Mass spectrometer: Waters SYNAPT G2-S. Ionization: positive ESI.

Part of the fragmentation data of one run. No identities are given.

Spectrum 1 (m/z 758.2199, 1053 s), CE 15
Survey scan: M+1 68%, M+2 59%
(147.0665 16)  (149.0458 6)  (207.0325 15)  (221.0848 28)  (222.0837 5)  (266.9990 9)  (281.0511 100)  (282.0518 25)  (283.0482 14)  (326.9660 11)
(327.9652 4)  (341.0178 41)  (342.0175 12)  (343.0172 6)  (355.0701 14)  (356.0720 8)  (415.0364 14)  (416.0422 6)  (429.0880 13)  (430.0873 5)
(503.1070 11)  (758.2202 16)

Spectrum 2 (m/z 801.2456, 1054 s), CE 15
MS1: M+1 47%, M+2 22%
(139.0175 28)  (147.0708 31)  (176.1394 23)  (184.0717 100)  (238.9400 39)  (246.1628 31)  (270.8693 34)  (282.0501 25)  (322.7180 37)  (377.7930 31)
(408.7909 28)  (448.3663 49)  (453.2963 31)  (476.9521 28)  (533.4484 35)  (534.2988 35)  (607.6599 33)  (625.3258 69)  (637.3447 31)  (645.5356 28)
(723.2766 29)  (792.8947 44)

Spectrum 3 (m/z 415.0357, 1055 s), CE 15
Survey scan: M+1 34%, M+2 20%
(102.0643 11)  (147.0663 16)  (149.0237 9)  (175.1908 8)  (185.0567 8)  (296.9163 22)  (296.9220 8)  (297.0614 9)  (326.9660 100)  (327.9608 58)
(327.9695 38)  (328.9619 31)  (329.9583 20)  (344.9740 11)  (345.9662 9)  (384.9486 12)  (384.9551 14)  (386.9607 10)  (386.9726 17)  (399.0000 9)
(400.9835 18)  (400.9962 19)

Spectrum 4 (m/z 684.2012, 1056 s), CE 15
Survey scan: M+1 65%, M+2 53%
(147.0658 22)  (149.0459 6)  (207.0327 32)  (221.0849 38)  (222.0857 6)  (266.9984 30)  (268.0013 6)  (281.0518 28)  (282.0520 8)  (324.9854 13)
(341.0175 100)  (342.0175 24)  (343.0147 17)  (355.0703 35)  (356.0695 13)  (357.0699 7)  (359.0273 5)  (400.9850 12)  (429.0872 50)  (430.0898 24)
(431.0863 14)  (684.2005 15)

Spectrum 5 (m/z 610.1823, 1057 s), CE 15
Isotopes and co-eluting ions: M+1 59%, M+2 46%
(147.0667 28)  (207.0343 9)  (221.0845 52)  (222.0846 11)  (265.0199 8)  (266.9987 68)  (267.9991 14)  (268.9976 10)  (281.0504 60)  (282.0502 11)
(283.0505 9)  (326.9648 15)  (355.0694 100)  (356.0691 34)  (357.0654 19)  (357.0750 8)  (384.9526 7)  (400.9822 17)  (401.9874 9)  (402.9848 7)
(415.0335 10)  (610.1796 8)

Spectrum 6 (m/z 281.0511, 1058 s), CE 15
(115.0582 17)  (145.0764 16)  (178.9649 31)  (191.9993 17)  (196.1100 19)  (207.2444 17)  (208.1295 19)  (213.1492 17)  (222.9392 36)  (239.9625 17)
(248.9844 40)  (248.9928 15)  (249.9908 25)  (250.9667 84)  (250.9725 47)  (251.0053 36)  (252.0093 30)  (265.0183 34)  (266.9977 100)  (267.0157 20)
(267.9975 28)  (268.9778 18)

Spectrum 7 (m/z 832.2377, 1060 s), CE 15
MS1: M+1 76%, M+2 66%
(147.0668 18)  (149.0462 6)  (207.0322 16)  (221.0850 48)  (222.0842 9)  (266.9991 38)  (268.0007 6)  (281.0507 66)  (282.0522 18)  (283.0486 6)
(326.9653 7)  (341.0175 27)  (342.0186 9)  (355.0697 100)  (356.0699 33)  (357.0682 21)  (400.9838 8)  (401.9862 5)  (415.0360 12)  (429.0924 6)
(503.1069 9)  (832.2373 15)

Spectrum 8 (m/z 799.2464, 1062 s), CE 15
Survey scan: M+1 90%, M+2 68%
(112.1233 41)  (167.1185 62)  (198.1252 41)  (221.0849 48)  (231.2435 46)  (268.0052 36)  (281.0488 43)  (355.0721 100)  (385.2654 39)  (432.3503 61)
(492.4811 38)  (509.4177 46)  (517.3984 44)  (524.8539 38)  (530.7232 46)  (541.4416 46)  (640.4402 72)  (773.6588 41)  (774.6575 52)  (780.6823 75)
(782.5208 64)  (783.5317 56)

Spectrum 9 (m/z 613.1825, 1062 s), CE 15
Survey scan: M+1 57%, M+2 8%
(147.0648 24)  (207.0293 21)  (221.0839 54)  (223.0794 22)  (266.9979 23)  (267.9991 60)  (268.9950 49)  (281.0509 30)  (282.0535 46)  (283.0508 68)
(285.0081 33)  (328.9639 22)  (355.0681 23)  (355.0747 45)  (356.0709 71)  (357.0629 100)  (357.0728 55)  (358.0666 38)  (386.9550 22)  (402.9898 27)
(403.9832 34)  (418.0424 20)

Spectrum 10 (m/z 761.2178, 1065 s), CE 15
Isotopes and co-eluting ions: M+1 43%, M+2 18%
(147.0651 24)  (207.0335 18)  (221.0850 27)  (223.0816 18)  (281.0514 100)  (282.0468 24)  (282.0539 48)  (283.0465 36)  (283.0546 24)  (284.0490 19)
(326.9675 16)  (328.9623 22)  (341.0192 48)  (342.0216 17)  (343.0177 28)  (344.0182 18)  (357.0684 14)  (415.0342 16)  (417.0335 17)  (431.0853 16)
(505.1053 19)  (761.2206 19)

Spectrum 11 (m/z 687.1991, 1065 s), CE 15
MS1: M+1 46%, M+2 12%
(147.0666 23)  (207.0329 33)  (208.0324 28)  (221.0835 40)  (266.9967 29)  (268.9957 30)  (281.0511 21)  (283.0490 18)  (324.9846 18)  (341.0172 74)
(342.0173 59)  (343.0153 100)  (343.0254 20)  (344.0175 48)  (355.0681 18)  (356.0701 21)  (357.0641 18)  (357.0706 37)  (429.0955 20)  (430.0871 20)
(431.0854 76)  (432.0891 22)

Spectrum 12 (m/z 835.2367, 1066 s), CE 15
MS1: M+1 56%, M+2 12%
(145.8712 36)  (147.0665 32)  (207.0331 28)  (208.0329 21)  (221.0839 53)  (222.0869 38)  (223.0840 21)  (266.9975 33)  (267.9984 27)  (268.9971 38)
(281.0458 26)  (281.0526 100)  (282.0502 60)  (283.0473 67)  (343.0155 20)  (355.0649 70)  (355.0726 72)  (356.0729 91)  (357.0634 63)  (357.0717 69)
(358.0653 42)  (835.2380 48)

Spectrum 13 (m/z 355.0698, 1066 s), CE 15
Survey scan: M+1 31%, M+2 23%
(123.1205 13)  (160.1153 12)  (188.1037 13)  (197.0776 9)  (222.9334 9)  (252.9661 17)  (266.9914 32)  (266.9999 100)  (267.9963 20)  (268.0025 23)
(268.9794 27)  (308.9580 10)  (324.9888 20)  (325.9613 23)  (325.9845 11)  (326.9699 36)  (339.1892 9)  (341.0148 33)  (341.0256 14)  (341.1987 11)
(344.9714 9)  (355.0715 17)

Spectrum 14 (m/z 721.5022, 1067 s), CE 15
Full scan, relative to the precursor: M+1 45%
(107.0899 100)  (112.8949 35)  (176.1543 78)  (177.1032 67)  (220.1738 67)  (248.7821 35)  (250.8863 38)  (255.2328 35)  (281.0443 51)  (338.3368 44)
(341.0154 36)  (341.9831 35)  (371.2011 42)  (374.3528 60)  (381.6659 35)  (426.3727 35)  (431.2752 80)  (448.4433 42)  (544.1307 64)  (574.4072 44)
(644.3420 55)  (704.7092 35)

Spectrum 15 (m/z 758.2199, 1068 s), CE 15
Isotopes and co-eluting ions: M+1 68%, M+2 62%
(147.0662 23)  (149.0456 7)  (207.0324 18)  (221.0839 28)  (222.0846 5)  (266.9990 12)  (281.0511 100)  (282.0505 23)  (283.0482 13)  (324.9869 6)
(326.9659 17)  (341.0174 43)  (342.0173 12)  (343.0133 6)  (355.0687 16)  (415.0358 11)  (416.0363 4)  (429.0869 10)  (430.0898 5)  (503.1082 14)
(504.1074 7)  (758.2191 12)

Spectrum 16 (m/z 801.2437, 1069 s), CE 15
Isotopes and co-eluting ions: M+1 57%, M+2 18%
(105.0700 55)  (112.8988 55)  (153.0950 78)  (154.1211 71)  (225.0016 76)  (283.1113 61)  (348.2009 90)  (354.3044 57)  (355.0642 63)  (430.7047 57)
(435.3822 63)  (480.4476 55)  (517.7435 100)  (522.4525 57)  (533.4558 84)  (558.8804 55)  (663.2466 59)  (677.3466 69)  (697.3093 84)  (764.5127 67)
(783.6734 61)  (787.7244 57)

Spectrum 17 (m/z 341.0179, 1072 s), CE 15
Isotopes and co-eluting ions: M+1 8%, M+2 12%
(122.0584 2)  (134.0626 3)  (157.0611 3)  (175.1316 2)  (182.0985 4)  (192.9818 2)  (192.9877 2)  (207.0838 3)  (240.2311 19)  (248.9516 3)
(252.9418 6)  (254.0191 4)  (268.9771 2)  (275.9416 2)  (294.9427 2)  (296.9173 14)  (302.2056 3)  (324.9871 13)  (325.9888 4)  (326.9644 100)
(327.9611 16)  (327.9681 14)

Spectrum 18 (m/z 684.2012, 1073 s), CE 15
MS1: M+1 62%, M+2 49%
(147.0661 18)  (149.0460 7)  (207.0332 35)  (208.0307 7)  (221.0847 37)  (266.9995 26)  (267.9993 6)  (281.0491 15)  (281.0552 10)  (324.9868 13)
(341.0174 100)  (342.0182 36)  (343.0156 17)  (355.0694 34)  (356.0711 12)  (357.0671 6)  (400.9828 9)  (401.9865 6)  (429.0875 49)  (430.0888 21)
(431.0852 11)  (684.1998 10)

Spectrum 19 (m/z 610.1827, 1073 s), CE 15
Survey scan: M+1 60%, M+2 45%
(147.0658 20)  (221.0825 28)  (221.0870 27)  (250.9663 10)  (266.9991 80)  (267.9966 9)  (268.0020 7)  (268.9974 13)  (281.0518 52)  (282.0506 17)
(326.9656 17)  (355.0699 100)  (356.0620 7)  (356.0708 32)  (357.0659 17)  (358.0689 7)  (400.9814 25)  (400.9934 6)  (401.9838 9)  (402.9791 7)
(415.0332 6)  (610.1896 7)

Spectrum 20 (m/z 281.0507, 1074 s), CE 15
(148.1127 10)  (152.0703 12)  (163.1226 12)  (178.9660 36)  (191.0011 12)  (195.1026 10)  (201.0584 9)  (206.9957 10)  (210.0625 9)  (210.9887 10)
(221.0135 10)  (236.1143 10)  (248.9871 45)  (249.9920 9)  (250.9677 100)  (251.0014 15)  (251.9675 10)  (265.0222 9)  (266.9922 21)  (266.9984 48)
(267.9923 9)  (281.0522 12)

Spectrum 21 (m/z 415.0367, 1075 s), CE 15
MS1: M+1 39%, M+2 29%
(103.0554 7)  (109.1031 5)  (127.1104 13)  (176.8762 7)  (216.1379 6)  (224.9524 5)  (238.8615 7)  (267.9958 5)  (312.9426 6)  (326.9655 100)
(327.9667 57)  (328.9629 26)  (329.9547 6)  (336.9946 8)  (347.9778 5)  (356.9162 5)  (370.9358 9)  (384.9571 15)  (386.9313 7)  (400.9779 7)
(400.9941 14)  (401.9925 5)

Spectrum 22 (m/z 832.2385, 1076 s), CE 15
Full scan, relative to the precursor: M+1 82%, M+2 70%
(147.0664 19)  (207.0339 20)  (221.0845 53)  (222.0851 9)  (223.0832 4)  (266.9979 35)  (268.0003 10)  (281.0513 77)  (282.0527 23)  (283.0492 8)
(326.9637 9)  (327.9698 4)  (341.0164 30)  (342.0175 11)  (355.0692 100)  (356.0709 34)  (357.0678 20)  (400.9846 9)  (415.0348 11)  (429.0876 11)
(503.1026 5)  (832.2379 21)

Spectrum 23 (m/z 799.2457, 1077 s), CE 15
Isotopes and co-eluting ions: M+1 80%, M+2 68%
(133.0686 14)  (136.9194 28)  (149.8912 100)  (164.9947 31)  (266.9969 17)  (307.7326 16)  (321.0829 16)  (335.2579 29)  (345.2044 13)  (359.1371 25)
(395.0937 15)  (480.3974 16)  (524.4780 15)  (549.4492 28)  (551.5053 16)  (566.5124 12)  (618.3169 12)  (666.5874 14)  (698.8014 17)  (720.1092 15)
(756.7618 14)  (772.6436 12)

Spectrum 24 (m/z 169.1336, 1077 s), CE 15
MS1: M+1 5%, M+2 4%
(107.0582 32)  (107.0673 38)  (111.0546 29)  (117.0547 27)  (153.1390 55)  (169.1369 100)

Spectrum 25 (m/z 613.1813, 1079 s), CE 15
(147.0663 18)  (215.9000 18)  (221.0839 42)  (222.0868 19)  (223.0811 30)  (266.0211 14)  (266.9987 50)  (267.9963 23)  (268.9920 24)  (268.9993 51)
(269.9953 18)  (281.0535 43)  (282.0561 15)  (283.0475 39)  (355.0681 28)  (356.0711 37)  (357.0652 100)  (357.0763 18)  (358.0668 26)  (358.0796 20)
(359.0705 23)  (401.9848 22)

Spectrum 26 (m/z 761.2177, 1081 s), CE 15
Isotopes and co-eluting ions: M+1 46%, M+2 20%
(147.0660 31)  (207.0322 29)  (221.0833 18)  (222.0836 23)  (223.0807 15)  (268.9972 14)  (281.0510 100)  (282.0523 71)  (283.0453 50)  (283.0527 56)
(284.0484 21)  (326.9708 15)  (341.0178 30)  (342.0135 18)  (342.0202 16)  (343.0167 39)  (344.0144 17)  (356.0696 16)  (417.0345 14)  (431.0852 13)
(505.1085 18)  (761.2151 25)

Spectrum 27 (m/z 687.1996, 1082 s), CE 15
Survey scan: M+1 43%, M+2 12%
(147.0663 30)  (207.0331 28)  (209.0308 16)  (221.0834 36)  (222.0856 29)  (223.0804 26)  (266.9985 25)  (268.9953 21)  (281.0504 24)  (324.9852 17)
(326.9835 19)  (341.0158 55)  (342.0143 46)  (343.0173 100)  (344.0158 27)  (355.0673 28)  (356.0703 19)  (357.0717 36)  (430.0890 25)  (431.0839 50)
(431.0930 16)  (432.0866 22)

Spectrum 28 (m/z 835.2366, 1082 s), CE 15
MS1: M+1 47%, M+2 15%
(147.0666 16)  (149.0457 16)  (207.0300 15)  (221.0858 53)  (222.0862 13)  (223.0833 11)  (266.9986 35)  (268.9989 11)  (281.0506 60)  (282.0521 25)
(283.0463 39)  (341.0182 26)  (342.0202 17)  (343.0128 16)  (355.0695 100)  (356.0701 52)  (357.0685 75)  (358.0696 21)  (402.9830 12)  (415.0347 13)
(417.0323 24)  (835.2446 22)

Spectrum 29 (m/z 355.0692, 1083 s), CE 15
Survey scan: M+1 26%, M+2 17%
(178.9647 29)  (207.9985 21)  (222.2163 22)  (222.9377 16)  (223.9370 14)  (250.9695 95)  (255.9972 11)  (266.9945 29)  (267.0028 100)  (268.9806 20)
(300.1684 17)  (324.9865 12)  (324.9951 20)  (325.3338 19)  (326.9705 21)  (327.0052 15)  (339.1876 15)  (339.3440 15)  (340.0425 12)  (340.1836 15)
(341.0169 31)  (341.9798 11)

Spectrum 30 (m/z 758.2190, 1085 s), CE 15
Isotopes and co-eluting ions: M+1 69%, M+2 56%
(147.0663 25)  (149.0455 10)  (207.0325 21)  (221.0845 26)  (266.9983 13)  (281.0508 100)  (282.0516 26)  (283.0481 13)  (326.9652 17)  (341.0172 47)
(342.0176 15)  (343.0154 7)  (355.0682 19)  (356.0698 8)  (415.0355 20)  (416.0362 6)  (429.0887 17)  (503.1047 11)  (503.1143 5)  (504.1053 6)
(505.1065 5)  (758.2205 11)
